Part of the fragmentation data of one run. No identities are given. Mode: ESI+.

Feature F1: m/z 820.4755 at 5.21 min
[70.065,3]|[183.149,9]|[211.143,9]|[217.135,4]|[245.130,5]|[308.195,5]|[342.184,7]|[376.222,16]|[377.221,3]|[473.276,100]|[474.278,30]|[475.284,6]|[572.348,5]|[751.430,9]|[752.442,4]|[763.934,24]|[764.438,21]|[764.939,11]|[765.439,3]|[820.474,13]

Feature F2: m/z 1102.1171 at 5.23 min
[199.105,7]|[227.102,38]|[249.126,12]|[298.173,9]|[326.172,50]|[342.181,11]|[455.266,9]|[475.224,100]|[476.223,26]|[477.225,8]|[583.325,45]|[584.330,16]|[603.282,9]|[751.435,14]|[809.421,7]|[908.482,7]|[1032.598,7]|[1046.627,11]|[1047.617,8]|[1057.542,40]|[1058.535,26]|[1059.557,9]

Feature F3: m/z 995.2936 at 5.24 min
[136.076,21]|[150.059,19]|[199.108,24]|[213.159,32]|[227.103,71]|[249.125,25]|[296.195,33]|[326.170,45]|[342.182,23]|[455.265,42]|[475.224,100]|[476.225,24]|[537.301,18]|[583.325,97]|[584.328,34]|[620.341,21]|[638.353,41]|[809.430,20]|[908.493,24]|[944.512,27]|[945.010,30]|[945.513,20]

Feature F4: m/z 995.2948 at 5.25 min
[136.075,24]|[185.164,20]|[197.130,22]|[199.108,34]|[213.159,28]|[227.102,77]|[249.128,21]|[296.198,29]|[308.196,22]|[326.171,51]|[342.182,28]|[455.268,39]|[472.290,18]|[475.223,100]|[476.225,23]|[583.324,98]|[584.332,35]|[620.346,23]|[638.352,44]|[908.489,21]|[945.011,22]|[945.513,18]

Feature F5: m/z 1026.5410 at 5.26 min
[136.077,8]|[173.128,27]|[201.123,65]|[202.126,8]|[217.132,12]|[227.101,16]|[245.130,7]|[255.171,8]|[296.199,8]|[300.192,100]|[301.193,15]|[340.158,10]|[409.242,9]|[453.247,9]|[463.258,14]|[464.264,7]|[475.224,31]|[476.228,10]|[583.321,8]|[638.351,7]|[710.034,9]|[988.029,8]

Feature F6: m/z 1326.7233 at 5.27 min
[227.102,27]|[228.107,6]|[249.127,8]|[298.176,7]|[326.171,33]|[342.180,7]|[455.266,15]|[475.223,100]|[476.224,29]|[477.222,8]|[583.325,53]|[584.329,17]|[603.281,10]|[638.351,12]|[944.511,10]|[945.010,11]|[945.513,6]|[1032.609,14]|[1033.612,7]|[1057.537,31]|[1058.543,17]|[1059.546,8]

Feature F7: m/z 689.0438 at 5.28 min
[70.066,6]|[86.097,14]|[136.076,21]|[142.087,9]|[187.108,100]|[188.110,10]|[215.105,10]|[271.177,7]|[288.204,12]|[359.698,8]|[401.286,14]|[469.744,13]|[470.237,12]|[484.241,8]|[514.372,15]|[604.807,7]|[605.299,6]|[617.341,17]|[617.680,12]|[618.016,14]|[642.433,19]|[643.432,7]

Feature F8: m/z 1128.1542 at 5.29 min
[211.144,12]|[233.166,28]|[261.159,76]|[292.130,22]|[374.245,76]|[375.247,17]|[405.216,24]|[421.172,23]|[441.308,45]|[442.310,13]|[509.313,13]|[534.256,15]|[537.306,18]|[665.368,25]|[666.371,12]|[794.410,60]|[795.409,29]|[990.531,12]|[1012.570,12]|[1013.075,13]|[1094.668,13]|[1128.154,100]

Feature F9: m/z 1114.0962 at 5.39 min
[197.129,16]|[199.110,13]|[227.102,59]|[249.127,21]|[326.174,38]|[342.182,15]|[453.244,16]|[455.263,19]|[475.221,100]|[476.227,22]|[583.323,89]|[584.327,32]|[638.357,26]|[710.373,16]|[728.400,24]|[809.427,18]|[891.465,18]|[933.539,13]|[1032.608,19]|[1033.614,16]|[1057.539,27]|[1058.549,25]

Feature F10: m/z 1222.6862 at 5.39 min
[226.119,39]|[227.103,21]|[242.152,16]|[244.129,36]|[300.194,22]|[308.198,18]|[340.163,23]|[342.183,22]|[455.263,27]|[463.256,15]|[583.323,91]|[584.327,20]|[638.354,22]|[698.389,100]|[699.391,33]|[700.401,14]|[707.368,14]|[968.020,18]|[968.521,20]|[1032.606,40]|[1033.605,24]|[1092.641,12]

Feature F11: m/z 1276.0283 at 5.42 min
[227.104,28]|[326.171,37]|[340.162,9]|[395.266,9]|[409.243,9]|[455.265,16]|[475.223,100]|[476.226,20]|[537.305,9]|[583.324,64]|[584.329,21]|[638.354,24]|[639.353,10]|[682.398,8]|[867.971,11]|[868.468,9]|[871.469,12]|[1032.610,28]|[1033.612,15]|[1057.541,37]|[1058.545,24]|[1059.540,9]

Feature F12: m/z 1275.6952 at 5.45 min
[227.102,32]|[308.196,15]|[326.171,39]|[340.161,12]|[409.251,16]|[455.263,23]|[457.268,18]|[475.223,100]|[476.224,19]|[477.217,12]|[583.326,58]|[584.327,28]|[638.346,32]|[867.958,13]|[868.471,12]|[871.473,13]|[908.481,12]|[977.572,10]|[1032.613,24]|[1033.609,15]|[1057.541,43]|[1058.550,22]

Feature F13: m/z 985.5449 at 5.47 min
[136.075,20]|[150.059,20]|[213.160,32]|[226.117,26]|[227.103,98]|[249.126,38]|[326.171,55]|[340.162,52]|[342.182,35]|[427.270,21]|[453.245,43]|[455.270,36]|[475.220,100]|[476.224,29]|[583.322,97]|[584.329,35]|[620.345,28]|[638.352,40]|[908.494,20]|[924.508,23]|[925.008,28]|[933.538,23]

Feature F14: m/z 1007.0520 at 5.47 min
[150.057,21]|[199.108,20]|[201.123,28]|[227.102,53]|[249.128,19]|[296.196,17]|[300.192,33]|[326.172,41]|[340.162,34]|[365.222,17]|[453.244,25]|[455.265,24]|[463.255,22]|[475.224,100]|[476.226,16]|[583.327,76]|[584.327,22]|[638.352,23]|[809.417,22]|[908.491,17]|[933.538,17]|[968.525,19]

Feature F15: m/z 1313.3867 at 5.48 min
[227.103,36]|[326.172,34]|[340.163,16]|[395.265,10]|[409.244,9]|[453.245,9]|[455.265,15]|[475.223,100]|[476.225,22]|[477.220,10]|[583.325,58]|[584.328,22]|[603.278,9]|[620.345,13]|[638.352,27]|[924.509,11]|[933.539,10]|[984.554,14]|[1032.611,26]|[1033.618,12]|[1057.539,39]|[1058.542,18]

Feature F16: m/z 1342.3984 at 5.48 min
[227.103,26]|[300.191,13]|[326.171,28]|[340.159,11]|[409.244,8]|[455.266,13]|[475.223,100]|[476.222,22]|[583.324,60]|[584.327,19]|[603.280,10]|[638.350,19]|[639.357,8]|[707.374,7]|[968.021,8]|[968.529,8]|[1032.610,21]|[1033.615,13]|[1057.538,39]|[1058.544,23]|[1059.546,10]|[1071.589,8]

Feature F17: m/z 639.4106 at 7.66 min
[144.078,5]|[639.409,100]

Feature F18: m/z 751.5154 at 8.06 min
[247.205,4]|[751.519,100]

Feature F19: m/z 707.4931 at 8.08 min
[706.469,6]|[707.491,100]

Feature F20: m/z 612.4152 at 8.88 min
[389.250,5]|[609.397,5]|[612.415,100]

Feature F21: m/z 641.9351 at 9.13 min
[175.133,7]|[283.257,6]|[641.936,100]

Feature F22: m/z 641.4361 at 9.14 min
[640.427,4]|[641.434,100]|[641.860,5]

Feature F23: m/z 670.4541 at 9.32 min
[505.342,4]|[667.415,4]|[670.457,100]

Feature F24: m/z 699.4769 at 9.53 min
[117.091,5]|[699.478,100]

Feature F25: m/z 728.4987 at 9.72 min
[175.132,3]|[244.167,3]|[389.253,3]|[505.333,3]|[728.496,100]

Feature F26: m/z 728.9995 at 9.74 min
[117.090,3]|[727.483,8]|[729.001,100]

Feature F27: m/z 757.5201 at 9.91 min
[175.130,3]|[284.815,4]|[505.334,6]|[621.411,4]|[737.500,4]|[755.466,5]|[757.519,100]

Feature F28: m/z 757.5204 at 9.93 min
[117.093,2]|[233.174,2]|[447.300,3]|[505.346,2]|[679.466,3]|[755.467,3]|[757.520,100]

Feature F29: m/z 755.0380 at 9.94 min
[175.135,100]|[233.178,68]|[447.304,66]|[505.339,79]

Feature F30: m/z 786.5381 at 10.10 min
[175.133,3]|[186.125,3]|[389.247,2]|[679.442,2]|[786.539,100]

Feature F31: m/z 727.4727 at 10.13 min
[184.887,3]|[203.132,3]|[591.371,3]|[704.959,3]|[727.472,100]

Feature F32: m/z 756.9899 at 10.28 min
[184.073,4]|[399.222,4]|[591.372,4]|[755.456,8]|[756.996,100]

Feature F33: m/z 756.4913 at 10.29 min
[229.142,3]|[733.483,7]|[733.993,4]|[734.490,3]|[756.490,100]

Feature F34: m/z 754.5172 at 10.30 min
[284.815,86]|[475.289,96]|[733.483,100]|[733.992,100]

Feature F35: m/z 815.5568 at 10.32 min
[184.071,2]|[186.123,2]|[331.207,2]|[337.107,2]|[447.296,3]|[503.325,2]|[505.337,3]|[563.384,3]|[679.470,3]|[680.451,2]|[737.510,3]|[815.562,100]

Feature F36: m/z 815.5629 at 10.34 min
[99.082,2]|[175.130,2]|[186.123,2]|[447.293,2]|[505.331,2]|[563.388,2]|[621.412,2]|[815.558,100]

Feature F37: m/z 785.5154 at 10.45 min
[87.047,2]|[157.123,2]|[200.121,3]|[284.809,3]|[417.246,3]|[475.287,3]|[533.329,2]|[591.369,3]|[649.415,2]|[707.456,3]|[762.511,2]|[763.018,2]|[763.522,2]|[765.505,2]|[785.512,100]

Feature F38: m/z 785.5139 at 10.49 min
[87.046,4]|[184.073,4]|[190.897,4]|[533.332,5]|[649.425,4]|[762.498,7]|[762.999,4]|[785.513,100]

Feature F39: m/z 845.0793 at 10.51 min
[389.248,2]|[563.371,3]|[679.460,2]|[737.503,4]|[795.533,3]|[843.515,6]|[843.571,15]|[845.085,100]

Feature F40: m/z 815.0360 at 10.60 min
[417.250,4]|[475.286,4]|[533.329,4]|[591.377,5]|[791.522,3]|[815.036,100]

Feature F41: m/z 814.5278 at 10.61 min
[87.044,3]|[190.902,2]|[359.201,2]|[475.294,4]|[531.310,2]|[591.366,2]|[649.409,2]|[707.452,4]|[791.532,4]|[792.028,3]|[812.044,2]|[814.535,100]

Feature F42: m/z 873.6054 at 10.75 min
[175.134,2]|[186.125,2]|[190.901,2]|[389.252,3]|[447.292,4]|[505.337,3]|[563.373,3]|[621.410,3]|[795.546,4]|[873.600,100]

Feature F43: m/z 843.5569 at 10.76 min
[87.044,4]|[200.124,2]|[417.244,2]|[475.287,4]|[649.409,3]|[707.454,5]|[843.555,100]

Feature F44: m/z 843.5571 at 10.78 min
[87.043,3]|[190.901,3]|[200.122,2]|[417.247,4]|[418.251,2]|[475.288,5]|[533.332,4]|[591.372,3]|[649.417,4]|[820.553,2]|[821.064,2]|[823.531,3]|[843.555,100]

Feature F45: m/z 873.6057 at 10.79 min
[157.102,3]|[175.134,2]|[190.903,2]|[389.256,2]|[447.293,3]|[505.332,4]|[563.378,4]|[679.457,3]|[843.551,3]|[873.601,100]

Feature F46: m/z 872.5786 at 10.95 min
[190.901,2]|[200.117,1]|[258.164,2]|[417.248,4]|[475.296,4]|[533.332,5]|[534.339,1]|[591.369,3]|[649.414,3]|[650.419,2]|[707.455,4]|[708.457,2]|[765.496,2]|[766.497,2]|[823.525,2]|[824.525,2]|[849.576,2]|[850.092,1]|[870.094,4]|[870.608,2]|[872.576,100]

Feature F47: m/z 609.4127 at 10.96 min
[280.263,3]|[609.414,100]

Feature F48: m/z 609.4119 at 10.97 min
[174.072,4]|[282.282,3]|[447.293,3]|[525.359,3]|[609.412,100]

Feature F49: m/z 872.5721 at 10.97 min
[157.124,2]|[341.187,2]|[475.293,4]|[533.325,2]|[591.375,3]|[649.422,3]|[707.457,2]|[765.495,4]|[870.591,4]|[872.575,100]

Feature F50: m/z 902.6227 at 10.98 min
[157.100,3]|[563.386,3]|[621.427,4]|[679.459,3]|[737.526,5]|[854.585,2]|[902.621,100]

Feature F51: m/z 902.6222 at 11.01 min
[175.133,3]|[177.119,3]|[186.122,5]|[389.248,2]|[447.296,5]|[505.333,3]|[563.374,4]|[621.409,4]|[679.461,3]|[853.586,4]|[902.620,100]

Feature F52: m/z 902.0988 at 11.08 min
[87.044,2]|[99.083,3]|[157.122,2]|[190.906,2]|[200.120,2]|[417.248,3]|[475.285,3]|[533.329,2]|[591.346,2]|[649.427,3]|[679.454,2]|[707.455,2]|[765.481,2]|[823.537,2]|[879.592,2]|[902.095,100]

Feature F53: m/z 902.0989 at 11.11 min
[87.046,2]|[157.121,2]|[200.121,3]|[316.204,2]|[475.292,5]|[476.295,2]|[533.330,2]|[591.361,3]|[649.411,4]|[707.443,2]|[765.496,2]|[823.549,2]|[824.531,2]|[879.098,1]|[899.626,4]|[900.124,2]|[902.097,100]

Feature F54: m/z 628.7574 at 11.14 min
[190.901,7]|[351.226,6]|[409.266,5]|[467.816,5]|[628.760,100]

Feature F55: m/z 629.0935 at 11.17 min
[342.223,3]|[380.243,3]|[447.303,4]|[467.303,3]|[621.421,3]|[629.094,100]

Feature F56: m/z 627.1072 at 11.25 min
[107.968,12]|[117.093,16]|[162.051,9]|[233.177,10]|[389.251,10]|[447.293,14]|[467.317,11]|[467.811,11]|[505.334,19]|[624.036,100]|[624.375,23]|[625.021,16]|[625.388,17]

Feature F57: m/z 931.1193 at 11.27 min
[87.045,2]|[99.078,2]|[157.119,3]|[200.121,2]|[215.146,2]|[417.249,2]|[475.289,2]|[533.331,6]|[591.370,3]|[649.416,5]|[679.466,2]|[707.449,2]|[737.493,2]|[823.536,2]|[928.642,2]|[929.139,2]|[931.119,100]

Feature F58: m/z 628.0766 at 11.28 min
[190.903,8]|[389.253,7]|[612.729,9]|[613.075,8]|[621.414,9]|[625.042,10]|[625.392,13]|[628.074,100]

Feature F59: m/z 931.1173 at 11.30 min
[87.044,3]|[88.048,2]|[359.196,2]|[417.246,3]|[475.281,3]|[533.329,4]|[591.369,2]|[649.416,2]|[650.413,2]|[707.458,3]|[765.496,3]|[823.535,3]|[928.133,2]|[928.648,2]|[931.119,100]

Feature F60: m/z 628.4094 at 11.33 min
[612.739,31]|[613.411,13]|[625.303,16]|[625.366,13]|[628.410,100]

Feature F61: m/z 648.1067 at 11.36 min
[176.067,5]|[447.282,5]|[467.297,5]|[648.107,100]

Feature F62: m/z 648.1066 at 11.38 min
[647.427,16]|[647.490,3]|[647.755,14]|[648.106,95]|[648.442,100]

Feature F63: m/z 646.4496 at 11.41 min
[176.069,62]|[447.298,76]|[467.307,100]|[496.834,69]|[563.374,73]|[621.418,80]

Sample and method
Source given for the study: food metagenome
Mass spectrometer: maXis
Material: food and beverage
Extract: ethanol
Method: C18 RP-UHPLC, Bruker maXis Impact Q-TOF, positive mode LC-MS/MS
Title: Global Foodomics dataset 3500
